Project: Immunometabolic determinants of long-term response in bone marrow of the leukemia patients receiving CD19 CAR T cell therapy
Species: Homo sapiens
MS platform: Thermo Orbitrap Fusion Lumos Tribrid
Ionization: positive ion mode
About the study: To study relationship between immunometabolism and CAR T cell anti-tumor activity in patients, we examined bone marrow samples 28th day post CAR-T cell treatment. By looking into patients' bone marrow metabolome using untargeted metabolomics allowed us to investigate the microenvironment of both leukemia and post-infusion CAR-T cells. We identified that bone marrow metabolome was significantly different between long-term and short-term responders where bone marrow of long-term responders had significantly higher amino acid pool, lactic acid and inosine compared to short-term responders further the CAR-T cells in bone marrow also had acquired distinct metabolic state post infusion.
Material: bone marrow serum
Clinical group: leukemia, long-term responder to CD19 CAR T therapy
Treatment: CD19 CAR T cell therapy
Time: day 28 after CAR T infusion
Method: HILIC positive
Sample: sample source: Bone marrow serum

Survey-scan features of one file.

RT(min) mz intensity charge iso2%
9.33 497.120 1.9e5 - -
9.33 117.068 1.7e5 - -
9.34 70.065 1.5e6 1 -
9.34 334.125 8.7e5 - -
9.34 139.988 6.0e5 - -
9.34 97.076 5.0e5 - -
9.34 85.076 4.1e5 - -
9.34 134.094 3.1e5 - -
9.34 147.121 3.0e5 - -
9.34 356.107 2.7e5 - -
9.34 197.101 2.6e5 - -
9.34 164.074 2.6e5 - -
9.34 335.123 2.6e5 - -
9.34 375.224 2.5e5 - -
9.34 231.065 2.2e5 - -
9.34 299.085 2.0e5 - -
9.34 358.102 1.9e5 - -
9.34 98.060 1.8e5 - -
9.34 204.134 1.8e5 - -
9.34 399.152 1.7e5 - -
9.35 155.079 4.6e5 - -
9.35 265.187 3.5e5 - -
9.35 271.104 2.1e5 - -
9.35 178.288 1.7e5 - -
9.36 255.047 5.5e5 - -
9.36 320.109 3.9e5 - -
9.36 88.076 3.4e5 - -
9.36 191.077 2.9e5 - -
9.36 277.029 2.8e5 - -
9.36 263.088 2.5e5 - -
9.36 142.939 1.7e5 - -
9.37 326.144 2.9e5 - -
9.37 177.061 2.9e5 - -
9.37 102.055 2.6e5 - -
9.38 129.102 4.4e5 - -
9.39 298.138 1.0e6 1 -
9.39 355.074 5.7e5 - -
9.39 106.086 5.3e5 - -
9.39 178.059 3.7e5 - -
9.39 249.072 2.7e5 - -
9.39 249.038 2.0e5 - -
9.39 377.056 2.0e5 - -
9.39 320.119 1.7e5 - -
9.40 125.107 6.2e5 - -
9.40 104.992 5.4e5 - -
9.40 124.087 5.4e5 - -
9.40 448.167 3.8e5 - -
9.40 284.122 2.3e5 - -
9.41 362.131 1.6e6 - -
9.41 232.141 1.4e6 - -
9.41 262.140 8.5e5 1 -
9.41 384.113 7.9e5 - -
9.41 290.146 2.1e5 - -
9.41 175.054 2.1e5 - -
9.42 342.016 6.7e5 - -
9.43 184.073 2.3e5 - -
9.43 347.167 2.1e5 - -
9.43 275.172 1.8e5 - -
9.43 120.011 1.8e5 - -
9.44 163.108 2.8e5 - -
9.45 284.995 1.1e6 1 9
9.45 83.060 7.8e5 - -
9.45 306.977 2.0e5 - -
9.48 74.096 8.0e5 - -
9.48 125.107 6.7e5 - -
9.48 111.055 5.9e5 - -
9.49 392.056 1.8e6 1 11
9.49 414.038 2.9e5 - -
9.49 122.081 2.0e5 - -
9.50 106.086 5.6e5 - -
9.51 110.071 1.9e6 - -
9.51 83.060 7.0e5 - -
9.51 449.077 7.0e5 1 -
9.51 677.236 2.5e5 - -
9.53 484.116 2.3e5 - -
9.55 126.136 1.1e6 - -
9.55 104.992 6.9e5 - -
9.55 125.107 6.7e5 - -
9.55 194.118 2.8e5 - -
9.55 186.995 2.3e5 - -
9.56 110.071 1.4e6 - -
9.56 74.096 7.8e5 1 -
9.56 309.166 3.6e5 1 -
9.57 198.951 2.4e5 - -
9.58 139.988 1.0e6 - -
9.58 118.086 4.8e5 - -
9.58 180.979 4.0e5 - -
9.58 141.983 3.8e5 - -
9.58 280.954 3.1e5 - -
9.61 325.161 5.6e5 1 -
9.61 142.948 3.0e5 - -
9.61 262.982 2.1e5 - -
9.62 236.998 2.2e5 - -
9.65 80.131 7.0e5 - -
9.65 125.107 5.9e5 - -
9.66 313.235 8.5e5 - -
9.66 327.251 3.6e5 1 -
9.67 357.261 3.1e5 - -
9.71 126.091 3.1e5 - -
9.72 487.213 4.2e5 1 -
